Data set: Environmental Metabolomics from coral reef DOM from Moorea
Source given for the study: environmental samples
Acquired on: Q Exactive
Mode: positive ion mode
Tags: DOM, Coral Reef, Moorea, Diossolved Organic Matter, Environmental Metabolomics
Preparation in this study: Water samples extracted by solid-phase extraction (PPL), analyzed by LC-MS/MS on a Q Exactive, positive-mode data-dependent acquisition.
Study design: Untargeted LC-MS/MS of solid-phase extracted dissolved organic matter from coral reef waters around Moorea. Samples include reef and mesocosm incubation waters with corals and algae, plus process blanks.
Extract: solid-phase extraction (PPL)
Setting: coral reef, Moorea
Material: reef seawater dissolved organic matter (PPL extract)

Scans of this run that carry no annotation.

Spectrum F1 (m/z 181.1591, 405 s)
mz <- c(163.1486, 181.1587, 121.1015, 107.0858, 81.0702, 93.0701, 83.0858, 95.0857, 97.1014, 163.1121, 135.1171, 111.0807, 123.0808, 97.0649, 125.0600, 135.0807, 79.0546, 109.1016, 121.0650, 95.0493, 83.0494, 123.1170, 125.0965, 85.0651, 145.1019, 139.0759, 91.0544, 105.0703)
intensity <- c(100.0, 91.6, 85.5, 69.1, 49.3, 47.0, 46.5, 40.7, 33.5, 33.5, 28.4, 22.4, 22.1, 21.6, 20.0, 19.6, 18.3, 17.7, 17.4, 15.4, 13.9, 11.4, 11.1, 10.5, 10.5, 9.9, 8.9, 8.8)

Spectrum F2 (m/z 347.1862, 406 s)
mz <- c(347.1856, 329.1754, 311.1646, 283.1697, 133.1014, 201.1281, 301.1802, 173.1330, 119.0858, 269.1543, 171.1174, 145.1016, 161.0963, 159.1171, 183.1171, 81.0702, 173.0964, 107.0858, 301.1440, 157.1015, 105.0702, 229.1225, 95.0858, 187.1125, 93.0704, 241.1593, 147.0806, 283.1340)
intensity <- c(100.0, 70.9, 60.4, 56.4, 31.7, 30.6, 28.8, 25.4, 25.2, 24.5, 24.5, 23.9, 23.7, 23.3, 23.2, 22.5, 22.5, 22.2, 21.9, 21.8, 21.5, 21.3, 21.1, 21.1, 20.8, 20.6, 20.3, 20.2)

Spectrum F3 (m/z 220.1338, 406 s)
mz <- c(105.0701, 188.1073, 220.1337, 122.0966, 160.1123)
intensity <- c(100.0, 66.8, 27.9, 7.3, 3.9)

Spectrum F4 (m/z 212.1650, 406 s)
mz <- c(149.1328, 81.0701, 93.0700, 159.1171, 107.0857, 195.1382, 135.1170, 121.1013, 95.0856, 177.1277, 79.0545, 133.1013, 83.0858, 97.0649, 131.0857, 117.0700, 212.1645, 91.0544, 111.0806, 83.0494, 85.0650, 99.0806, 105.0700, 109.1014, 95.0492, 135.0807, 109.0649, 119.0857)
intensity <- c(100.0, 91.3, 72.3, 48.8, 37.3, 33.9, 30.2, 27.7, 25.1, 24.9, 24.6, 22.4, 18.9, 17.4, 15.3, 15.0, 14.9, 14.3, 14.0, 7.2, 6.6, 6.5, 5.7, 4.6, 4.4, 3.5, 3.2, 3.0)

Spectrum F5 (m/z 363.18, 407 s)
mz <- c(363.1799, 345.1702, 95.0857, 81.0703, 327.1599, 299.1644, 317.1757, 109.1014, 107.0857, 93.0701, 121.1015, 346.1722, 257.1541, 285.1490, 171.1169, 109.0651, 133.1015, 145.1017, 157.1012, 149.1330, 183.1171, 85.0650, 95.0494, 159.1174, 119.0857, 135.1171, 123.1172, 135.0807)
intensity <- c(100.0, 45.1, 36.0, 32.0, 29.7, 27.7, 26.9, 24.9, 24.7, 23.8, 21.5, 20.5, 19.8, 19.7, 18.2, 18.0, 17.7, 17.4, 16.7, 16.6, 16.1, 15.9, 15.8, 15.7, 15.3, 14.9, 14.7, 14.6)

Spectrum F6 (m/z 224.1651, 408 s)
mz <- c(207.1384, 81.0338, 171.1172, 121.0650, 161.1328, 192.1022, 119.0858, 189.1278, 164.1070, 95.0493, 133.1014, 95.0857, 91.0544, 224.1641, 93.0701, 81.0702, 79.0546, 105.0701, 129.0701, 107.0493, 145.1014, 181.1100, 143.0858, 147.0808, 166.0864, 121.1014, 147.1172, 150.0915)
intensity <- c(100.0, 59.4, 24.3, 17.6, 14.4, 13.8, 13.1, 12.5, 11.6, 11.5, 11.4, 11.0, 10.9, 10.8, 10.3, 10.0, 9.9, 9.8, 9.7, 9.4, 8.6, 8.3, 6.9, 6.5, 6.4, 6.3, 6.0, 6.0)

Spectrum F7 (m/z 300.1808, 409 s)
mz <- c(283.1541, 265.1436, 223.1333, 181.0862, 225.1125, 181.1223, 113.0598, 107.0857, 205.1226, 207.1021, 123.0806, 247.1333, 125.0962, 153.0915, 111.0806, 165.0914, 163.1119, 219.1384, 129.0546, 177.1277, 195.1382, 139.0391, 179.1070, 83.0858, 135.1171, 137.0965, 161.0963, 95.0856)
intensity <- c(100.0, 49.7, 36.8, 23.6, 18.9, 11.7, 10.1, 9.6, 8.1, 7.6, 7.3, 6.6, 6.5, 6.0, 5.5, 5.4, 5.0, 4.6, 4.3, 4.2, 3.9, 3.9, 3.3, 2.9, 2.8, 2.8, 2.8, 2.5)

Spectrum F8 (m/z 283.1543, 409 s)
mz <- c(181.0863, 265.1435, 223.1329, 107.0857, 113.0598, 205.1227, 247.1330, 283.1526, 181.1220, 111.0805, 125.0963, 163.1120, 219.1381, 165.0914, 123.0805, 225.1125, 119.0857, 159.1171, 109.0650, 81.0701, 121.1014, 207.1019, 109.1014, 135.1169, 177.1274, 153.0912, 95.0857, 145.1017)
intensity <- c(100.0, 90.4, 90.1, 64.6, 59.5, 47.6, 45.3, 42.2, 39.1, 36.2, 35.6, 32.3, 31.8, 30.7, 30.6, 30.5, 29.7, 29.3, 28.7, 28.5, 27.0, 26.3, 26.2, 25.6, 25.1, 25.1, 24.9, 24.3)

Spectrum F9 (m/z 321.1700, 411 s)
mz <- c(321.1696, 123.0807, 285.1489, 303.1595, 137.0964, 257.1541, 243.1385, 201.1278, 261.1490, 173.1329, 107.0858, 119.0859, 95.0857, 133.1015, 159.1173, 275.1646, 215.1436, 93.0702, 81.0703, 157.1015, 175.1121, 109.0651, 173.0966, 161.0963, 145.1014, 105.0702, 109.1014, 135.0805)
intensity <- c(100.0, 66.1, 58.6, 58.2, 44.1, 38.6, 37.5, 34.6, 31.3, 25.9, 24.3, 23.4, 23.0, 22.9, 22.6, 21.8, 21.7, 21.6, 21.4, 21.2, 20.2, 20.1, 20.0, 18.9, 18.5, 18.2, 18.2, 18.1)

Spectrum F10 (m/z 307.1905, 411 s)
mz <- c(99.0807, 307.1905, 261.1491, 289.1801, 151.0757, 121.1014, 159.1173, 109.1014, 119.0858, 85.0651, 107.0857, 95.0858, 187.1124, 243.1750, 99.0443, 145.1017, 271.1698, 81.0702, 131.0858, 201.1278, 133.1016, 173.1330, 105.0701, 289.1443, 149.0964, 161.0964, 243.1384, 185.1329)
intensity <- c(100.0, 73.5, 54.8, 44.7, 42.9, 40.0, 38.5, 32.1, 31.1, 30.6, 30.4, 29.4, 28.5, 28.5, 27.9, 27.1, 25.9, 25.5, 25.2, 24.6, 23.5, 22.6, 22.4, 22.0, 21.9, 21.7, 21.4, 21.2)

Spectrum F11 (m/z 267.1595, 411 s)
mz <- c(267.1589, 249.1490, 151.0758, 189.1278, 193.0863, 211.0970, 119.0857, 207.1381, 121.1014, 231.1385, 235.1329, 137.0964, 133.1014, 107.0857, 109.1015, 105.0701, 147.1170, 165.0916, 145.1015, 81.0702, 203.1429, 95.0858, 123.0807, 93.0701, 161.0966, 147.0807, 207.1019, 109.0650)
intensity <- c(100.0, 57.8, 51.9, 35.4, 33.2, 24.9, 23.2, 20.4, 19.6, 19.3, 19.2, 18.5, 18.2, 17.6, 17.2, 17.1, 16.4, 16.4, 15.8, 15.5, 14.7, 14.6, 14.5, 14.2, 14.2, 13.9, 13.9, 13.8)

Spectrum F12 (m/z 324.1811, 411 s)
mz <- c(307.1543, 261.1490, 121.1015, 99.0443, 324.1833, 151.0393, 109.1014, 289.1439, 243.1389, 215.1436, 289.1801, 173.1328, 217.1590, 179.1073, 307.1880, 141.0548, 119.0856, 105.0702, 161.0963, 271.1678, 271.1344, 93.0702, 145.1018, 95.0857, 306.1754, 171.1174, 107.0493, 107.0859)
intensity <- c(100.0, 88.0, 25.6, 17.9, 12.3, 9.9, 9.4, 9.2, 8.3, 7.0, 6.9, 5.9, 5.6, 5.3, 5.3, 4.5, 4.2, 4.2, 4.1, 4.1, 3.9, 3.7, 3.4, 3.3, 3.2, 3.1, 3.1, 3.1)

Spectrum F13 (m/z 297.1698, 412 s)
mz <- c(223.1333, 85.0650, 233.1540, 107.0857, 237.1481, 119.0856, 205.1227, 81.0703, 181.1228, 145.1017, 159.1171, 121.1015, 133.1016, 95.0858, 149.0965, 135.1172, 177.1277, 279.1606, 261.1493, 163.1125, 123.0808, 135.0807, 109.0651, 131.0858, 93.0703, 219.1384, 173.1326, 105.0700)
intensity <- c(100.0, 35.8, 32.5, 32.5, 29.4, 25.5, 25.1, 24.3, 23.7, 22.6, 22.4, 22.4, 22.0, 21.3, 21.0, 20.7, 20.6, 20.3, 20.0, 19.9, 19.5, 18.6, 18.5, 18.5, 18.0, 17.7, 17.2, 16.9)

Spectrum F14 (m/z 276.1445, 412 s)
mz <- c(155.0707, 259.1180, 87.0443, 173.0813, 241.1070, 152.0710, 276.1423, 136.0760, 258.1511, 93.0702, 244.0963, 183.1018, 258.2227, 119.0857, 95.0858, 258.1180, 167.0709, 248.1271, 121.1014, 227.1281, 149.0965)
intensity <- c(100.0, 48.5, 23.6, 22.3, 11.7, 7.5, 6.3, 5.3, 5.0, 4.9, 4.8, 4.5, 4.2, 4.0, 3.8, 3.6, 3.6, 3.5, 3.0, 2.8, 2.7)

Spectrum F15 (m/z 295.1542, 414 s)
mz <- c(231.1385, 121.1014, 259.1332, 277.1440, 191.1071, 295.1536, 189.1277, 111.0443, 161.1328, 85.0651, 213.1278, 173.0965, 249.1483, 97.0286, 119.0858, 207.1381, 217.1228, 175.1124, 125.0964, 107.0858, 133.1014, 93.0701, 145.1016, 163.1122, 105.0701, 95.0857, 157.0502, 129.0550)
intensity <- c(100.0, 95.4, 78.3, 73.5, 52.6, 52.5, 42.3, 38.9, 37.1, 36.2, 34.3, 34.2, 34.0, 34.0, 33.2, 32.1, 31.3, 30.2, 30.1, 29.3, 27.9, 26.3, 25.6, 24.9, 24.7, 24.4, 23.5, 23.2)

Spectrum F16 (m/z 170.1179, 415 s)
mz <- c(86.0967, 128.1073, 170.1178)
intensity <- c(100.0, 39.0, 12.7)

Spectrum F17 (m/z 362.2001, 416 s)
mz <- c(257.1573, 88.0395, 95.0857, 229.1624, 81.0702, 109.1014, 362.2017, 99.0806, 211.1513, 183.1202, 97.1013, 316.1940, 345.1704, 93.0701, 123.1169, 107.0859, 121.1013, 83.0858, 105.0700, 151.1480, 119.0857, 327.1592, 95.0494, 138.0220, 344.1913, 109.0650, 133.1015, 298.1847)
intensity <- c(100.0, 99.3, 45.6, 41.8, 29.3, 27.3, 24.9, 24.0, 15.2, 14.1, 14.0, 13.3, 13.2, 12.9, 12.1, 10.5, 9.7, 9.6, 9.1, 8.7, 8.6, 8.0, 7.1, 7.0, 6.6, 6.6, 6.4, 6.0)

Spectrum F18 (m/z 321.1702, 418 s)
mz <- c(321.1691, 303.1589, 275.1642, 217.1228, 257.1539, 285.1487, 95.0856, 119.0858, 145.1013, 133.1013, 243.1381, 303.1952, 107.0857, 109.0649, 159.1170, 261.1488, 215.1438, 81.0702, 109.1015, 121.1012, 93.0700, 197.1327, 105.0700, 171.1170, 123.0806, 175.1119, 157.1015, 187.1123)
intensity <- c(100.0, 59.7, 48.6, 42.4, 41.2, 31.9, 30.7, 30.5, 29.1, 27.6, 26.7, 26.2, 26.1, 25.2, 25.1, 24.5, 24.4, 24.0, 23.9, 23.5, 22.9, 21.9, 21.4, 21.3, 20.3, 20.0, 19.9, 19.6)

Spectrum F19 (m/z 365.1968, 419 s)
mz <- c(365.1949, 347.1859, 329.1753, 290.1874, 107.0858, 125.0962, 301.1798, 119.0858, 159.1174, 109.0650, 133.1015, 187.1119, 105.0701, 95.0857, 157.1015, 173.0966, 319.1541, 301.1437, 171.1169, 93.0700, 287.1615, 147.0804, 347.1484, 311.1646, 283.1690, 269.1528, 305.1747, 97.0651)
intensity <- c(100.0, 53.9, 44.1, 37.6, 33.0, 32.0, 30.9, 29.2, 27.0, 26.7, 25.9, 25.5, 25.0, 24.2, 24.1, 22.8, 22.5, 22.4, 22.2, 21.7, 21.0, 21.0, 20.4, 20.3, 20.2, 20.2, 20.2, 20.0)

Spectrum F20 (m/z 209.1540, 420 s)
mz <- c(125.0963, 133.1013, 99.0806, 93.0700, 107.0857, 191.1433, 151.1120, 135.0806, 149.0964, 121.1013, 173.1329, 209.1529, 131.0857, 99.0442, 119.0857, 81.0702, 109.1014, 149.1329, 153.0911, 135.1170, 105.0701, 95.0857, 109.0650, 163.1483, 111.0806, 123.1170, 123.0807, 145.1015)
intensity <- c(100.0, 85.4, 83.3, 71.6, 69.9, 60.5, 54.0, 53.5, 53.0, 51.5, 47.7, 45.5, 43.4, 43.3, 43.0, 39.5, 38.1, 36.4, 35.8, 35.0, 34.5, 32.7, 30.0, 26.8, 24.8, 24.5, 24.3, 22.8)

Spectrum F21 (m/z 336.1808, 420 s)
mz <- c(301.1435, 319.1544, 255.1388, 336.1829, 241.1227, 301.1796, 273.1486, 283.1329, 259.1377, 318.1749, 213.1279, 135.0811, 318.2114, 199.1119, 319.1897, 107.0857, 227.1435, 300.1644, 109.1014, 101.0599, 121.0652, 109.0285, 257.1537, 133.1012, 95.0856, 157.1014, 95.0493, 149.0965)
intensity <- c(100.0, 85.4, 37.5, 31.8, 23.3, 20.8, 20.6, 17.4, 13.6, 13.2, 11.8, 10.1, 10.0, 10.0, 9.4, 9.1, 9.0, 8.6, 8.5, 8.4, 8.3, 8.3, 8.3, 8.3, 8.0, 8.0, 7.7, 7.7)

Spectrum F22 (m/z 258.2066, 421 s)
mz <- c(223.1697, 147.1171, 95.0857, 187.1484, 81.0702, 121.1014, 145.1014, 107.0856, 135.1171, 93.0700, 205.1593, 131.0858, 109.1013, 177.1640, 111.0806, 97.0650, 241.1799, 83.0858, 105.0701, 119.0857, 165.1276, 91.0544, 163.1484, 223.1375, 181.1589, 79.0545, 123.0808, 125.0963)
intensity <- c(100.0, 70.3, 66.8, 54.2, 46.9, 34.7, 23.2, 22.7, 22.6, 21.1, 19.1, 17.5, 16.9, 16.6, 16.5, 16.4, 14.8, 14.6, 13.8, 12.4, 12.2, 11.7, 11.3, 11.0, 10.6, 9.1, 8.9, 8.3)

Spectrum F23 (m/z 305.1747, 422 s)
mz <- c(183.1171, 135.0806, 157.1014, 109.0649, 201.1276, 199.1483, 241.1591, 107.0857, 159.1170, 137.0963, 305.1745, 197.1326, 223.1488, 171.1170, 259.1692, 119.0857, 93.0700, 105.0700, 95.0856, 109.1013, 287.1646, 123.0806, 143.0858, 245.1537, 121.1013, 287.1283, 161.0962, 185.1327)
intensity <- c(100.0, 91.3, 80.7, 74.6, 73.6, 67.5, 67.3, 59.0, 53.7, 52.1, 49.6, 47.7, 41.7, 40.6, 37.6, 37.1, 35.6, 35.5, 33.7, 33.6, 32.4, 31.4, 31.0, 29.1, 27.0, 26.0, 23.9, 23.2)

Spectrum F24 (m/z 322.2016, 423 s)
mz <- c(322.2019, 115.0755, 304.1912, 101.0598, 121.0649, 83.0494, 87.0442, 305.1385, 305.1747, 287.1635, 304.1591, 220.1338, 81.0702, 154.1229, 95.0857, 133.0857, 124.0758, 107.0856, 119.0708, 155.0705, 287.1279, 286.1825, 111.0805, 135.0806, 113.0596, 119.0856, 105.0700, 169.0863)
intensity <- c(100.0, 32.8, 28.6, 18.2, 16.6, 14.6, 14.5, 10.3, 8.8, 8.0, 7.7, 6.5, 6.2, 6.1, 6.1, 5.9, 5.8, 5.7, 5.0, 4.8, 4.8, 4.7, 4.6, 4.6, 4.6, 4.6, 4.4, 4.3)

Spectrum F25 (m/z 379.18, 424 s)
mz <- c(361.1640, 315.1595, 109.0649, 107.0854, 109.1014, 133.1013, 119.0858, 157.1011, 171.1169, 333.1700, 105.0698, 301.1443, 343.1869, 343.1590, 81.0701, 159.1171, 361.2051, 93.0700, 187.1120, 297.1488, 173.1328, 269.1540, 147.1169, 123.0807, 95.0856, 161.0961, 149.0963, 121.1012)
intensity <- c(100.0, 77.2, 74.6, 63.8, 63.4, 62.5, 60.4, 57.1, 55.2, 54.7, 53.9, 53.7, 53.2, 52.5, 51.9, 51.6, 51.2, 50.7, 49.6, 47.5, 47.1, 46.8, 46.4, 46.3, 46.0, 45.3, 44.9, 44.2)

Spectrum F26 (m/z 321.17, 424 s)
mz <- c(321.1688, 303.1592, 257.1542, 107.0857, 135.0806, 95.0857, 93.0700, 145.1014, 119.0857, 133.1013, 275.1642, 109.0649, 99.0442, 163.0757, 81.0702, 159.1171, 285.1487, 95.0493, 121.1014, 109.1015, 161.0962, 175.1119, 243.1386, 261.1490, 157.1016, 105.0701, 173.1325, 303.1953)
intensity <- c(100.0, 94.4, 35.9, 33.8, 33.0, 32.8, 28.7, 28.4, 27.6, 27.3, 27.2, 27.0, 26.6, 25.9, 25.1, 23.5, 23.4, 23.3, 22.8, 22.6, 19.9, 19.7, 19.7, 19.5, 19.5, 19.1, 18.3, 17.8)

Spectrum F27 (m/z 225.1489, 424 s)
mz <- c(109.1013, 225.1487, 149.0963, 147.1170, 207.1383, 121.1013, 189.1276, 107.0857, 165.1276, 95.0856, 85.0650, 161.1327, 131.0857, 99.0441, 119.0857, 81.0701, 113.0598, 127.1118, 93.0700, 105.0700, 171.1170, 123.0805, 145.1015, 167.1069, 137.0963, 139.1118, 109.0649, 135.1170)
intensity <- c(100.0, 29.9, 28.4, 19.9, 16.9, 16.5, 15.0, 13.7, 12.3, 9.3, 8.0, 7.8, 7.4, 7.0, 6.7, 6.1, 5.9, 5.5, 5.4, 5.3, 5.2, 4.7, 4.4, 4.3, 4.1, 3.6, 2.9, 2.8)

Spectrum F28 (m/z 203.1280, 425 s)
mz <- c(125.0963, 97.1013, 107.0857, 203.1274, 135.0806, 83.0858, 153.0913, 157.1016, 79.0545, 93.0700, 81.0701, 157.1222, 161.0963, 171.1016, 175.1119, 143.0858, 111.0805, 185.0964, 139.0517, 105.0701, 148.0574, 91.0543, 109.1014, 189.1125, 119.0859, 175.0750, 159.1175, 145.1014)
intensity <- c(100.0, 78.0, 31.1, 30.7, 19.5, 18.9, 13.9, 9.4, 7.8, 7.7, 6.4, 6.2, 4.2, 4.1, 3.8, 3.8, 3.7, 3.6, 3.3, 3.1, 2.7, 2.6, 2.5, 2.5, 2.5, 2.5, 2.4, 2.4)

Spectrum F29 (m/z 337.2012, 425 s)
mz <- c(337.1999, 319.1545, 173.1328, 133.1014, 235.1330, 273.1489, 107.0857, 319.1907, 93.0699, 85.0649, 119.0857, 145.1015, 287.1646, 151.0758, 137.0963, 109.1013, 161.0964, 109.0650, 121.1014, 149.0964, 135.0806, 95.0856, 123.0807, 111.0805, 301.1432, 105.0700, 99.0442, 291.1594)
intensity <- c(100.0, 60.6, 58.9, 55.9, 54.5, 52.8, 52.5, 49.1, 48.3, 48.2, 47.9, 47.1, 46.2, 44.3, 43.8, 43.6, 43.3, 43.2, 42.8, 42.2, 41.2, 41.1, 40.3, 40.2, 39.4, 39.3, 38.7, 38.5)

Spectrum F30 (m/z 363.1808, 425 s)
mz <- c(115.0755, 363.1790, 129.0184, 345.1699, 299.1645, 95.0857, 327.1593, 81.0702, 119.0856, 107.0858, 93.0701, 281.1537, 145.1012, 109.1013, 257.1557, 317.1750, 285.1487, 109.0650, 121.1013, 157.1014, 183.0659, 105.0702, 163.1120, 133.1012, 271.1696, 83.0493, 185.0809, 97.0650)
intensity <- c(100.0, 63.6, 32.5, 31.9, 24.5, 18.4, 18.1, 18.0, 14.4, 14.2, 14.1, 13.5, 13.5, 13.1, 13.0, 12.7, 12.6, 11.9, 11.5, 11.3, 11.3, 11.3, 11.2, 11.1, 11.0, 10.4, 10.3, 10.2)
